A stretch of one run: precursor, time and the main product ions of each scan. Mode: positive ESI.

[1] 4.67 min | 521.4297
- LARGE: 113.059 133.083 149.059 155.100 181.051 185.897 209.090 210.106 219.113 225.105 231.137 274.176 279.103 307.821 320.168 321.822 345.227 363.169 411.252 428.127 432.982 433.334 467.296 482.283 483.275 485.281 489.519 503.319 518.316 519.314 519.354
- MEDIUM: 197.133 264.129 458.294 487.338 505.370

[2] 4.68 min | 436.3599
- LARGE: 203.994 233.101 251.119 256.119 291.154 318.276 343.226 357.346 384.268 403.230 417.286 433.288 434.270
- MEDIUM: 267.161 268.163 411.172 417.247 428.069 429.255
- SMALL: 382.718

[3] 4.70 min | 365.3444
- LARGE: 108.049 148.123 164.001 170.885 223.095 225.183 231.112 237.143 240.226 241.233 262.221 263.222 264.213 285.270 307.269 312.056 343.152 351.234
- MEDIUM: 126.051 301.128 327.198 342.161 349.160 363.173

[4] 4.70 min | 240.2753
- LARGE: 163.072 194.105 205.158 208.121 209.104 216.110
- MEDIUM: 240.273

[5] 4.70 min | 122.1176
- LARGE: 106.069 107.068 120.079
- MEDIUM: 103.950 105.030 106.054 108.944

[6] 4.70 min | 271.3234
- LARGE: 240.226 241.236 247.228 252.986 261.091 269.213
- MEDIUM: 226.999 255.152

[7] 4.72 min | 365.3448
- LARGE: 107.962 126.031 240.122 240.230 243.029 262.210 305.070 349.211
- MEDIUM: 117.072 126.049 257.079 257.162 263.214 272.239 278.183 307.272 308.282 319.833 320.115 329.217 335.175 345.116 345.241 355.187 363.172 363.238
- SMALL: 232.178

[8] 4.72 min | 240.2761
- LARGE: 133.083 137.961 151.043 159.997 177.158 185.984 190.994 193.117 217.018 221.144 225.138 227.029 238.177

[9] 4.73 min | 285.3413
- LARGE: 240.231
- MEDIUM: 241.238 247.212
- SMALL: 142.079 178.094 181.158 201.120 223.053 225.114 239.995 240.791 241.023 241.289 242.204 242.902 249.156 264.113 265.174 285.337

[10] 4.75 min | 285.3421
- LARGE: 240.229
- MEDIUM: 136.153 283.127
- SMALL: 107.046 131.080 157.079 177.111 181.156 184.087 203.185 208.121 241.233 242.226 243.071 244.100 246.800 247.237 271.183 281.048

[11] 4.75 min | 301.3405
- LARGE: 240.231 299.182
- MEDIUM: 95.085 166.983 299.297
- SMALL: 107.065 134.963 166.901 180.094 188.063 192.087 226.978 239.087 241.225 241.759 243.091 244.990 263.076 266.251 271.117 284.179 285.200 290.123 299.253 299.711

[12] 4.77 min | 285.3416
- LARGE: 240.229
- MEDIUM: 162.920 181.153 221.079 241.075 241.235 247.118 261.085
- SMALL: 229.977 242.059 242.235

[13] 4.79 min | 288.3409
- LARGE: 106.090 136.953 154.135 169.015 195.105 201.097 242.242 259.061 273.217 279.137 286.292
- MEDIUM: 131.000 134.997 135.118 146.811 161.054 188.131 199.096 215.053 228.233 241.240 245.000 251.164 270.142 273.149 273.258

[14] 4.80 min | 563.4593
- LARGE: 155.098 172.102 193.784 319.229 560.334 561.332
- MEDIUM: 102.084 133.081 149.098 189.088 200.091 214.117 221.129 254.149 263.066 263.134 278.061 278.898 310.996 345.157 358.204 371.153 372.139 385.260 392.247 401.220 403.914 413.273 415.249 448.247 449.280 481.275 494.237 519.908 544.338 559.435

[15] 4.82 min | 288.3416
- LARGE: 106.085 109.100 111.077 124.111 188.123 207.938 233.053 241.235 245.081 255.146 273.215 286.278
- MEDIUM: 122.014 160.920 179.073 249.147 251.098 272.249 276.084 286.788

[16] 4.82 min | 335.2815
- LARGE: 138.083 185.981 202.081 222.905 236.134 244.996 269.701 269.959 274.875 288.127 293.212 315.034 318.014 333.205
- MEDIUM: 148.817 185.147 185.214 272.006 290.985 295.113 332.115

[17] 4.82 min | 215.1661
- LARGE: 94.917 105.050 152.016 158.115 185.101 213.146
- MEDIUM: 199.167

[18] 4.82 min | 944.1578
- LARGE: 301.059 317.926 402.137 467.150 480.001 525.855 534.302 569.376 624.129 670.075 701.033 715.143 734.744 739.341 766.386 769.302 801.080 820.125 850.579 850.829 852.292 889.832 936.674
- MEDIUM: 275.162 328.121 441.102 481.196 522.311 580.103 582.334 621.339 659.282 753.174 817.216 850.777 856.916

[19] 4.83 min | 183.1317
- LARGE: 141.957 171.967
- MEDIUM: 125.980 140.957 142.955 143.994 156.135 159.971 165.094 181.081 181.164

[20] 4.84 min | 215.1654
- LARGE: 105.054 129.986 133.085 135.101 177.026 191.057 194.125 194.971 198.045 199.009 213.143
- MEDIUM: 197.150

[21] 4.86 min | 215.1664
- LARGE: 125.987 154.049 169.155 172.097 172.960 174.938 179.113 181.073 196.115 198.157 213.137 213.160
- MEDIUM: 105.050 174.872

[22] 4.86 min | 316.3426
- LARGE: 280.267
- MEDIUM: 163.108 179.172 196.095 215.123 250.252 259.109 263.202 276.061 277.169 279.199 279.227 281.267 282.174 282.264 289.726 298.273 312.841
- SMALL: 290.011 290.055 290.238 298.032 299.270

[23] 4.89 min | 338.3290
- LARGE: 137.095 273.106 278.184 316.837 336.227
- MEDIUM: 135.014 212.194 289.690 290.188 313.267 335.780

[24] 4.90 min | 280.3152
- LARGE: 105.067 110.102 121.025 203.026 206.037 219.175 233.150 236.954 256.935 262.263
- MEDIUM: 236.115 278.240 278.748

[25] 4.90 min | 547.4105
- LARGE: 168.109 233.083 235.089 282.087 285.045 299.270 316.291 331.192 341.198 354.651 387.198 387.466 429.182 511.288 527.503
- MEDIUM: 135.000 203.100 251.085 265.171 275.126 280.268 287.108 323.216 369.235 373.206 388.724 412.274 412.307 444.157 449.275 454.181 486.119 500.182 526.977 543.813 545.272

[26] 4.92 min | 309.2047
- LARGE: 102.042 103.051 105.067 109.067 118.034 119.048 119.085 131.041 133.059 137.061 148.048 151.075 157.064 159.115 162.070 163.083 165.083 166.015 181.057 203.083 207.104 235.089 235.096 249.131 250.090 250.127 268.099 277.123 278.170 291.196 307.219
- MEDIUM: 108.050 169.103 186.093 193.117 197.058

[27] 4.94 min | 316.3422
- LARGE: 280.263
- MEDIUM: 250.252 281.266
- SMALL: 93.057 94.060 95.084 106.060 120.077 123.116 132.077 147.113 161.130 174.899 186.044 192.225 236.241 238.251 246.141 248.259 251.260 252.263 259.016 260.241 261.218 263.231 264.249 278.242 279.249 280.315 282.272 283.101 298.274 299.280 305.105 306.177 307.672

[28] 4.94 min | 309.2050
- LARGE: 106.952 107.048 118.066 119.046 125.099 132.059 137.063 144.061 147.044 147.084 148.123 161.058 161.074 162.071 163.073 175.070 176.075 177.093 186.101 191.090 195.069 207.138 217.080 219.090 229.083 230.089 243.169 249.125 251.937 267.100 268.102 281.145 285.035 291.131 291.197 307.189

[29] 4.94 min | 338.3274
- LARGE: 209.079 221.147 255.061 261.150 276.848 284.169 297.065 309.108 313.039 336.011 336.207
- MEDIUM: 303.360 319.229

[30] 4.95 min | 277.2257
- LARGE: 163.085 178.164 229.082 235.099 275.113

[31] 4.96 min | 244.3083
- LARGE: 183.097 205.130 208.150
- MEDIUM: 233.104

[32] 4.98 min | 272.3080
- LARGE: 254.249
- MEDIUM: 224.235 255.251
- SMALL: 107.085 128.947 167.107 180.065 183.189 183.812 193.997 194.796 195.808 219.216 220.169 221.144 225.237 225.847 227.248 234.218 235.224 236.238 237.217 244.975 254.149 255.843 256.245 256.276

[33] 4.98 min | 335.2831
- LARGE: 162.910 241.088 292.923 296.962 305.752 321.323 332.845 333.077 333.124 333.206 333.335
- MEDIUM: 320.250

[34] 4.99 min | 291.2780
- LARGE: 160.132 289.293
- MEDIUM: 98.093 133.069 161.051 161.135 176.119 217.115 218.189 222.107 242.127 247.131 254.114 264.984 273.222 275.192 275.225 289.125 289.154

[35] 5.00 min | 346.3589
- LARGE: 227.200
- MEDIUM: 91.051 109.100 110.100 114.054 228.199 238.995 293.209 313.095 313.211 327.222 328.106 332.192 343.802
- SMALL: 218.163 229.745 233.123 244.984 251.205 257.111 260.925 282.020 331.228

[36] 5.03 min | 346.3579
- LARGE: 227.199
- MEDIUM: 183.130 214.114 228.203 267.122 299.976 307.264 314.677 327.175 329.203 344.200 344.303
- SMALL: 227.068

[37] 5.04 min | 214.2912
- LARGE: 161.099 183.089 198.112 200.180 208.147
- MEDIUM: 84.955 103.982 144.076 170.969 198.135
- SMALL: 176.096 212.232

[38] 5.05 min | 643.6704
- LARGE: 609.501 610.498 626.531 642.107
- MEDIUM: 123.038 133.097 144.073 148.111 164.917 168.101 310.271 328.279 346.281 363.204 429.285 439.240 439.294 439.365 447.144 451.146 454.312 457.231 463.258 472.191 508.058 508.875 543.029 563.485 573.314 591.487 608.545 611.511 619.406 619.659 627.524 641.361

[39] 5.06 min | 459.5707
- LARGE: 230.247
- MEDIUM: 174.933 231.245
- SMALL: 111.073 196.943 198.216 200.108 227.134 229.136 232.248 245.137 249.150 295.185 335.114 394.137 397.934 399.174 401.088 406.169 413.896 417.068 418.210 419.053 419.090 421.263 423.697 424.233 425.804 426.030 426.223 439.282 442.264 449.254 457.141 457.244 457.288

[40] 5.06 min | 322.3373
- LARGE: 313.767 314.266 314.771
- MEDIUM: 144.068 189.090 195.035 202.075 235.104 261.143 261.713 275.182 283.237 289.097 300.142 303.103 304.667 304.763 305.253 305.755 320.229 322.340
- SMALL: 110.142

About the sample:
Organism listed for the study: Homo sapiens
Mass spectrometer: maXis
Dataset: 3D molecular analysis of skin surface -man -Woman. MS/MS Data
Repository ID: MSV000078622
